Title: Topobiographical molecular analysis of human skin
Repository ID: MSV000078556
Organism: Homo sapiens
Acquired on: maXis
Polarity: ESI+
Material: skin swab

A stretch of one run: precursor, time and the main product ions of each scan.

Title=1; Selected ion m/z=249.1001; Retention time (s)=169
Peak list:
93.067=30.89%
104.063=30.89%
115.055=33.82%
116.059=61.78%
128.061=64.71%
131.047=30.89%
141.071=79.42%
142.994=33.82%
144.054=35.29%
157.104=35.29%
159.051=33.82%
159.073=57.33%
161.063=45.60%
161.093=82.36%
164.069=51.47%
171.043=35.29%
171.077=36.75%
174.062=35.29%
175.078=36.75%
187.071=60.31%
188.077=51.47%
189.089=100.00%
193.101=30.89%
201.123=32.36%
202.080=32.36%
204.086=35.29%
205.080=32.36%
212.075=36.75%
215.053=36.75%
215.126=35.29%
223.057=35.29%
231.055=33.82%
231.096=52.93%
233.076=83.82%
234.075=51.47%
243.041=33.82%
//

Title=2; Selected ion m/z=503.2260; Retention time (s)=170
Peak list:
103.020=18.99%
104.016=5.50%
105.069=16.25%
107.043=6.00%
107.084=9.50%
119.089=8.75%
133.100=21.75%
136.080=6.25%
137.095=31.74%
142.135=6.00%
146.068=5.50%
147.043=50.98%
149.131=14.00%
173.131=6.25%
191.074=15.50%
191.140=56.01%
192.140=10.00%
193.149=6.50%
209.152=100.00%
210.155=22.00%
217.102=6.25%
235.097=9.75%
249.110=8.50%
261.109=6.00%
279.125=15.75%
301.129=6.25%
323.151=13.00%
327.107=5.75%
335.094=6.00%
365.193=8.25%
371.205=9.25%
372.204=7.00%
411.210=13.24%
453.248=79.00%
454.251=18.25%
472.101=7.25%
//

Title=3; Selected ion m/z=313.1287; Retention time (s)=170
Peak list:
103.051=5.08%
105.031=28.86%
133.063=9.47%
149.058=100.00%
149.097=5.77%
150.059=13.85%
151.032=5.77%
154.995=5.08%
159.078=5.31%
161.053=5.31%
165.064=8.08%
167.086=5.08%
169.062=11.55%
170.070=4.85%
177.090=18.93%
181.080=5.54%
190.019=5.54%
193.037=6.01%
193.156=5.08%
195.104=5.08%
202.073=9.24%
211.069=6.70%
229.098=5.31%
232.090=5.54%
244.090=5.54%
251.105=8.31%
259.108=7.86%
263.157=5.08%
269.128=5.77%
277.119=21.47%
278.123=9.24%
280.135=6.01%
287.109=5.08%
289.043=5.31%
295.129=6.93%
296.137=5.08%
//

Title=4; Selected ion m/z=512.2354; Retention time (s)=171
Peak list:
122.034=16.15%
153.053=16.15%
165.049=11.81%
181.047=100.00%
182.051=21.74%
183.052=13.67%
185.110=11.81%
191.073=12.42%
192.072=13.04%
197.008=16.77%
199.054=20.50%
211.072=11.81%
235.074=17.39%
265.105=13.67%
267.103=14.28%
269.160=15.53%
271.105=15.53%
284.186=13.04%
285.125=13.67%
296.137=13.67%
299.067=14.28%
313.219=14.28%
319.088=14.28%
324.108=14.28%
325.079=15.53%
343.105=19.25%
362.999=13.67%
366.154=14.91%
403.115=12.42%
421.188=16.77%
439.270=14.91%
449.058=12.42%
493.246=30.44%
504.140=16.77%
509.188=18.63%
510.041=13.04%
//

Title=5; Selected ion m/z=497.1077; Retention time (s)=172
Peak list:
97.024=6.85%
117.073=7.88%
123.006=8.91%
123.041=7.19%
138.038=7.19%
140.043=15.76%
151.035=6.85%
154.071=8.22%
177.092=9.59%
181.048=72.95%
182.090=7.19%
183.081=9.25%
185.002=7.53%
185.109=7.88%
197.036=8.22%
199.053=7.19%
217.061=7.53%
219.078=7.88%
235.058=7.19%
279.135=8.22%
283.255=7.19%
297.147=10.96%
315.120=8.22%
333.114=7.19%
333.161=8.56%
334.119=7.53%
337.101=100.00%
338.064=8.56%
338.101=27.05%
343.100=14.04%
344.104=7.53%
352.019=7.19%
356.078=8.22%
378.149=7.88%
389.657=7.19%
417.092=9.25%
//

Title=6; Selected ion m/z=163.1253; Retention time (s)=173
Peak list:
89.056=12.27%
100.988=3.07%
101.094=35.28%
102.095=4.04%
104.945=3.07%
105.032=72.36%
106.036=5.86%
107.069=100.00%
108.071=8.23%
112.985=2.65%
117.090=3.35%
123.080=3.07%
124.122=3.49%
125.083=3.21%
127.106=3.35%
131.043=6.56%
133.041=2.65%
135.046=3.63%
137.094=2.93%
145.014=4.88%
145.120=8.51%
161.060=2.79%
//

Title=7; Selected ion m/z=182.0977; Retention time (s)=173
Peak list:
107.069=13.23%
113.026=2.23%
129.021=2.54%
131.035=3.42%
154.073=6.35%
163.024=2.28%
163.131=100.00%
164.134=12.27%
//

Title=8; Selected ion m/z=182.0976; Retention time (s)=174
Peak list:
107.068=13.57%
131.037=2.66%
154.075=2.66%
163.027=2.21%
163.131=100.00%
164.134=10.06%
//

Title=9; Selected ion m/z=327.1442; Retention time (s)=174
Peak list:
103.053=14.81%
107.068=26.25%
115.051=8.10%
119.080=6.98%
122.035=17.60%
123.082=8.38%
133.061=21.51%
134.066=7.54%
135.077=9.78%
137.058=49.17%
147.045=8.66%
151.074=6.98%
163.073=45.53%
163.132=100.00%
164.134=15.64%
177.088=11.18%
181.049=6.98%
181.077=7.26%
190.077=7.54%
192.165=6.98%
199.134=7.26%
202.181=6.98%
203.107=11.73%
221.119=7.26%
263.101=14.53%
267.265=11.45%
282.088=11.73%
285.276=15.37%
287.280=8.94%
295.130=42.46%
296.132=9.50%
305.287=7.26%
317.885=8.38%
325.156=7.82%
325.197=24.30%
325.268=7.26%
//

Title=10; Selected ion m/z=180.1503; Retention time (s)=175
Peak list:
89.024=7.37%
91.054=7.37%
100.988=8.97%
101.095=25.95%
105.070=9.30%
107.068=50.34%
108.072=13.78%
110.048=6.73%
113.095=7.37%
118.038=13.78%
119.052=24.04%
121.023=8.33%
126.040=24.68%
127.036=8.65%
128.054=9.94%
131.035=12.50%
133.057=6.73%
141.124=7.37%
141.957=7.37%
145.119=7.05%
147.041=23.40%
147.084=8.01%
150.089=7.05%
153.048=7.37%
153.065=8.65%
154.070=22.44%
161.055=13.78%
162.061=13.15%
163.024=16.35%
163.131=100.00%
163.172=7.05%
164.129=8.33%
165.135=8.33%
169.088=7.05%
175.061=12.82%
176.978=7.05%
//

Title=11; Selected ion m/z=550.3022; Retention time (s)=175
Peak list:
95.016=3.65%
101.038=9.05%
103.019=11.24%
107.047=3.65%
117.090=4.09%
119.015=4.82%
121.029=7.01%
133.041=3.65%
145.065=5.40%
147.044=36.94%
148.043=5.55%
149.046=3.65%
176.024=3.94%
191.070=23.50%
192.072=5.26%
193.067=4.38%
233.116=6.13%
235.097=31.40%
267.155=5.26%
267.194=4.09%
279.123=9.92%
280.123=5.84%
285.129=9.78%
323.095=4.38%
323.148=8.17%
352.131=4.67%
366.209=4.96%
367.176=4.96%
412.205=4.09%
455.226=5.69%
456.225=7.01%
497.276=100.00%
498.276=30.96%
499.276=16.93%
508.982=3.80%
548.213=4.53%
//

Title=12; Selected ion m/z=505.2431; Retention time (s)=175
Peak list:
95.084=2.40%
105.067=2.30%
107.084=2.19%
109.099=10.52%
119.084=6.14%
133.100=3.52%
135.115=8.44%
137.093=2.03%
149.135=2.51%
151.110=2.19%
165.163=2.35%
175.146=8.87%
193.155=13.67%
194.159=6.09%
211.167=100.00%
212.170=18.05%
267.154=2.94%
373.220=10.52%
374.227=2.94%
//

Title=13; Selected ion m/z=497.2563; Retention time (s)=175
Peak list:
99.029=9.88%
103.018=18.58%
107.078=9.88%
146.985=10.67%
147.046=94.87%
148.047=15.81%
149.040=9.09%
150.067=12.26%
151.038=9.88%
152.041=9.48%
165.074=10.67%
177.110=9.09%
185.118=9.09%
186.074=8.30%
189.092=32.42%
191.071=33.59%
192.074=18.58%
213.087=9.09%
223.051=9.48%
229.014=8.70%
233.114=12.26%
234.114=8.70%
235.094=23.72%
241.077=8.30%
251.126=8.30%
267.154=34.79%
279.121=10.67%
287.123=9.48%
292.076=9.09%
323.156=8.70%
337.103=100.00%
338.106=29.25%
414.126=8.70%
419.659=13.83%
483.229=8.70%
495.083=8.70%
//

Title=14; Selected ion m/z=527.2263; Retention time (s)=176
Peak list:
109.099=5.50%
114.087=3.99%
123.041=4.17%
124.998=3.99%
137.056=4.74%
153.088=4.55%
155.178=3.99%
162.018=4.17%
165.074=3.99%
177.108=4.17%
185.111=4.17%
223.101=4.36%
227.125=10.06%
229.089=4.93%
243.085=4.74%
245.135=11.00%
246.137=7.21%
267.155=54.10%
268.152=14.99%
269.102=4.17%
283.151=5.12%
285.129=15.37%
287.126=4.55%
307.099=4.36%
311.291=6.45%
329.116=4.74%
365.133=100.00%
365.215=5.31%
366.139=18.41%
367.139=7.02%
395.697=5.12%
446.168=4.93%
467.181=4.17%
490.150=4.17%
498.478=4.93%
499.131=4.17%
//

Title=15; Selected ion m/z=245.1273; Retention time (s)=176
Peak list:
93.069=3.23%
97.099=27.94%
98.104=6.60%
107.084=14.47%
109.060=2.81%
111.072=3.37%
112.085=2.81%
112.966=3.23%
123.008=2.81%
125.095=82.74%
126.098=8.14%
135.044=3.51%
135.079=4.77%
141.094=3.93%
143.105=8.85%
153.088=17.84%
160.073=3.09%
163.104=2.81%
171.100=100.00%
172.102=11.10%
175.079=3.37%
187.011=2.81%
188.010=2.81%
189.110=71.51%
190.116=11.52%
191.109=3.51%
209.127=3.51%
219.091=4.63%
223.084=3.79%
227.125=59.13%
228.132=9.13%
229.128=3.23%
231.040=3.23%
237.092=3.93%
239.053=3.23%
243.086=5.48%
//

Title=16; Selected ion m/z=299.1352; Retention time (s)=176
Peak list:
91.053=16.66%
103.042=7.38%
105.032=12.29%
105.071=12.57%
106.076=5.74%
107.084=33.06%
108.090=6.01%
111.042=18.03%
112.045=6.29%
119.086=10.93%
120.086=6.83%
123.048=6.83%
129.052=34.42%
130.066=5.74%
135.079=100.00%
136.080=10.66%
137.085=5.74%
147.064=35.52%
161.028=6.83%
165.075=12.84%
167.103=6.29%
177.088=41.80%
178.091=6.01%
185.112=6.56%
191.104=6.29%
199.128=5.74%
202.065=5.74%
203.104=9.29%
222.119=6.56%
229.131=6.83%
232.090=6.56%
237.019=6.83%
257.244=15.03%
259.240=6.29%
261.026=6.56%
275.254=7.92%
//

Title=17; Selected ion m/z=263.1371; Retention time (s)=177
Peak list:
97.099=4.49%
107.088=4.30%
109.099=4.11%
119.084=3.92%
123.120=4.49%
125.093=19.81%
127.110=3.92%
131.102=3.92%
135.079=8.78%
135.116=3.92%
143.101=3.92%
144.109=4.67%
153.088=15.33%
171.101=40.75%
172.100=9.16%
173.020=3.92%
176.981=3.92%
177.987=4.30%
182.110=7.48%
183.105=4.30%
184.098=4.67%
189.110=42.80%
206.078=4.30%
209.151=15.33%
219.131=4.49%
225.101=4.11%
227.047=4.67%
227.126=100.00%
228.131=17.94%
233.072=3.92%
235.061=6.35%
245.136=57.18%
246.141=12.71%
247.083=5.05%
247.135=3.92%
260.227=4.86%
//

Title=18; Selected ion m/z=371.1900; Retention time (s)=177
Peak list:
91.052=11.74%
97.066=5.44%
99.044=5.87%
105.068=13.05%
107.046=9.13%
107.083=21.08%
109.097=5.44%
110.105=5.65%
111.081=5.44%
119.083=9.13%
121.100=12.18%
122.070=15.43%
129.025=5.87%
133.100=98.24%
134.103=31.96%
135.081=9.78%
136.086=6.52%
137.095=57.81%
147.114=8.70%
149.131=16.52%
150.134=8.91%
163.073=8.04%
163.143=12.83%
181.046=6.09%
185.111=5.65%
189.069=5.44%
191.141=100.00%
192.141=18.70%
193.151=11.30%
209.151=46.53%
210.158=9.35%
211.169=7.17%
221.080=9.56%
335.185=5.65%
338.093=5.87%
369.216=6.74%
//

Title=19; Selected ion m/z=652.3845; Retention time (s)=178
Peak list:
109.024=3.92%
135.083=3.74%
137.094=4.86%
149.056=3.92%
163.070=3.74%
177.108=4.49%
178.999=4.49%
193.084=3.92%
194.080=3.92%
213.090=4.11%
228.118=4.11%
263.150=4.67%
277.042=3.92%
281.064=4.30%
307.149=5.42%
308.114=3.92%
309.164=3.92%
337.101=100.00%
337.204=5.05%
338.105=30.66%
339.111=4.11%
353.135=3.92%
359.070=4.67%
365.129=4.67%
393.179=4.49%
404.105=4.11%
489.662=4.49%
495.099=4.11%
499.197=3.92%
508.152=4.67%
508.309=4.30%
591.359=4.11%
635.379=8.60%
636.391=4.86%
638.537=4.30%
648.411=4.11%
//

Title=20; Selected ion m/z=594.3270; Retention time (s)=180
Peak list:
101.040=7.80%
103.018=20.33%
107.047=8.51%
145.063=16.32%
147.044=39.95%
148.050=8.75%
165.053=9.46%
167.068=12.53%
173.057=7.80%
180.085=11.35%
189.091=6.86%
190.059=16.55%
191.071=27.43%
205.085=21.98%
217.084=8.75%
235.097=31.22%
265.104=65.96%
277.146=7.56%
279.124=11.58%
281.093=8.27%
307.153=9.93%
321.161=7.56%
323.150=12.29%
330.110=9.46%
338.104=8.75%
365.133=10.40%
367.172=11.11%
368.169=7.09%
383.154=7.33%
401.156=26.01%
499.264=9.70%
500.252=11.11%
541.301=100.00%
542.307=19.86%
543.305=22.47%
553.527=9.70%
//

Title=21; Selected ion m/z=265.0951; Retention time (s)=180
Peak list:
95.101=7.12%
102.044=16.03%
104.061=9.16%
115.053=33.33%
117.068=21.63%
128.059=8.91%
130.041=7.12%
144.050=7.89%
145.062=23.41%
147.041=15.53%
155.056=15.53%
156.053=17.55%
173.058=81.69%
174.060=8.91%
187.076=9.92%
189.053=7.12%
190.061=87.55%
191.064=8.65%
191.104=9.42%
201.048=7.38%
202.059=7.12%
203.070=36.65%
204.071=13.99%
205.083=100.00%
206.088=17.55%
207.097=8.65%
209.115=28.76%
217.084=31.05%
218.087=20.10%
219.092=8.91%
220.100=7.64%
220.998=7.38%
235.093=19.59%
249.144=19.34%
263.126=7.38%
265.099=11.19%
//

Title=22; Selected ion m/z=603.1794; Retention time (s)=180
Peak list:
108.993=20.18%
132.087=24.78%
140.029=25.69%
152.982=20.18%
167.066=32.13%
169.127=21.10%
183.079=20.18%
197.075=28.45%
204.050=21.10%
206.086=21.10%
209.083=22.02%
215.021=27.53%
218.091=20.18%
224.046=25.69%
236.096=22.02%
265.103=48.63%
266.110=30.29%
267.107=35.78%
291.120=49.56%
307.143=23.86%
321.142=22.94%
337.098=25.69%
365.132=67.87%
366.131=22.02%
400.966=21.10%
403.157=33.94%
425.127=29.37%
441.122=22.94%
519.029=21.10%
519.176=44.95%
519.660=44.04%
520.174=22.94%
557.158=23.86%
599.311=52.31%
600.304=100.00%
601.307=59.64%
//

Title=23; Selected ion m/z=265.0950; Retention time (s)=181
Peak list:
109.064=8.47%
109.101=6.90%
115.052=20.50%
123.079=6.68%
128.060=6.90%
129.031=8.24%
135.079=8.47%
145.063=18.93%
149.093=8.91%
156.051=7.13%
163.070=6.23%
164.977=5.79%
167.068=5.79%
173.057=100.00%
174.062=20.50%
179.009=6.46%
187.067=6.90%
189.121=12.70%
190.060=30.74%
191.064=13.59%
194.086=5.79%
203.071=32.74%
205.083=90.43%
206.086=21.15%
207.099=8.02%
207.139=13.59%
209.115=34.74%
217.084=50.10%
218.088=7.79%
219.088=8.24%
235.058=13.59%
235.094=11.80%
245.063=6.90%
247.084=6.90%
249.148=17.15%
263.127=18.48%
//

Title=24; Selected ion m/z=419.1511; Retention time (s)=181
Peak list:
115.052=18.41%
117.066=17.36%
133.101=7.74%
144.049=9.41%
145.063=25.32%
156.056=11.71%
167.068=41.85%
173.058=26.56%
190.061=15.69%
193.082=9.83%
202.058=8.79%
203.069=10.04%
205.083=100.00%
206.084=16.94%
207.077=8.79%
217.084=51.46%
218.081=7.53%
223.092=15.06%
235.094=56.69%
236.100=7.74%
247.093=16.32%
254.048=8.16%
255.058=11.09%
265.101=23.01%
266.105=11.30%
269.081=8.79%
294.047=7.53%
307.090=10.25%
315.084=16.32%
325.111=8.16%
330.109=16.11%
331.110=15.27%
337.103=7.74%
383.147=12.34%
401.157=47.07%
417.185=16.32%
//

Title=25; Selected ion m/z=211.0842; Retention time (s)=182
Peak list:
91.054=45.92%
99.041=72.16%
103.053=31.17%
105.037=31.17%
107.084=31.17%
108.090=31.17%
121.060=32.79%
123.043=55.77%
125.063=37.73%
125.096=34.44%
133.096=31.17%
135.076=77.07%
137.096=31.17%
145.101=31.17%
149.057=100.00%
149.097=27.88%
151.072=36.08%
151.114=39.37%
165.087=36.08%
167.067=54.10%
169.119=44.28%
177.058=32.79%
180.083=31.17%
184.046=34.44%
191.135=31.17%
192.066=34.44%
193.120=34.44%
204.990=32.79%
209.077=31.17%
209.152=32.79%
//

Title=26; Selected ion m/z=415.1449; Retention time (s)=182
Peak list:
105.034=33.34%
119.012=22.78%
121.095=17.88%
129.072=20.34%
132.993=19.52%
141.019=20.34%
150.060=17.88%
151.075=17.88%
153.020=25.21%
165.019=34.14%
171.033=26.84%
183.029=34.14%
189.039=20.34%
191.038=17.88%
195.103=33.34%
196.052=20.34%
207.051=17.88%
209.046=65.03%
223.092=18.71%
227.054=100.00%
227.109=25.21%
228.053=26.03%
229.077=35.77%
233.076=27.65%
245.066=63.44%
263.078=48.80%
290.136=22.78%
292.093=18.71%
306.149=17.88%
316.122=21.15%
334.098=19.52%
359.164=18.71%
394.215=17.88%
399.148=19.52%
401.213=30.90%
413.255=21.96%
//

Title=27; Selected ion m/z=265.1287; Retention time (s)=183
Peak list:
91.054=15.79%
105.069=18.79%
107.084=15.79%
110.102=16.54%
111.079=19.54%
113.091=20.29%
115.051=27.82%
121.064=36.83%
125.058=45.09%
128.063=21.04%
135.081=16.54%
135.116=17.29%
136.894=18.04%
137.092=17.29%
143.047=20.29%
148.043=17.29%
153.087=20.29%
155.059=43.59%
167.111=19.54%
173.058=27.82%
173.135=19.54%
179.058=23.29%
183.146=16.54%
185.115=18.04%
188.127=20.29%
191.063=16.54%
201.049=19.54%
205.082=56.38%
209.114=100.00%
217.085=40.58%
231.138=18.04%
245.066=27.82%
249.146=60.89%
250.147=26.31%
263.077=23.29%
263.126=30.07%
//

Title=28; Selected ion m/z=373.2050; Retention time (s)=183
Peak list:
91.940=2.56%
94.044=2.88%
105.030=6.61%
105.068=5.55%
107.083=14.82%
109.061=4.80%
109.100=13.85%
110.106=2.56%
111.110=2.56%
117.070=2.56%
119.083=15.67%
123.080=11.83%
123.113=4.16%
133.099=4.26%
135.114=32.08%
136.119=5.01%
137.093=3.31%
137.129=2.77%
145.045=4.80%
147.040=3.41%
150.060=2.88%
151.111=7.14%
163.144=2.67%
175.146=21.85%
176.148=2.77%
179.067=5.97%
191.141=5.55%
193.156=45.31%
194.161=4.05%
209.149=4.48%
211.167=100.00%
212.171=15.03%
215.091=3.09%
308.177=3.09%
338.111=3.31%
339.174=4.26%
//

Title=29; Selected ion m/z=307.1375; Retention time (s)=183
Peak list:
133.046=41.42%
157.989=32.85%
166.095=45.70%
171.116=29.99%
184.070=27.13%
186.117=28.57%
193.043=29.99%
201.114=58.56%
202.102=29.99%
207.130=27.13%
208.070=32.85%
209.086=34.27%
209.115=28.57%
209.147=29.99%
211.017=28.57%
213.078=58.56%
219.090=28.57%
221.137=29.99%
223.820=28.57%
223.999=32.85%
233.109=27.13%
241.083=40.00%
242.087=32.85%
245.060=32.85%
261.042=32.85%
273.132=27.13%
273.201=29.99%
277.092=29.99%
284.085=29.99%
285.021=35.69%
287.117=54.26%
289.137=27.13%
293.280=27.13%
298.159=31.41%
299.066=34.27%
305.133=100.00%
//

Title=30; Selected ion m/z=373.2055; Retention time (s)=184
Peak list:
95.083=2.27%
109.099=11.71%
119.084=4.46%
121.099=2.49%
123.078=3.37%
133.100=6.95%
135.116=16.69%
136.120=7.54%
137.095=5.42%
145.097=2.20%
152.049=2.05%
167.066=2.56%
175.147=19.03%
177.087=3.07%
179.070=2.27%
193.157=20.64%
194.161=6.00%
209.153=4.10%
211.167=100.00%
211.222=2.49%
212.171=16.32%
213.176=3.44%
214.144=2.12%
303.161=3.22%
//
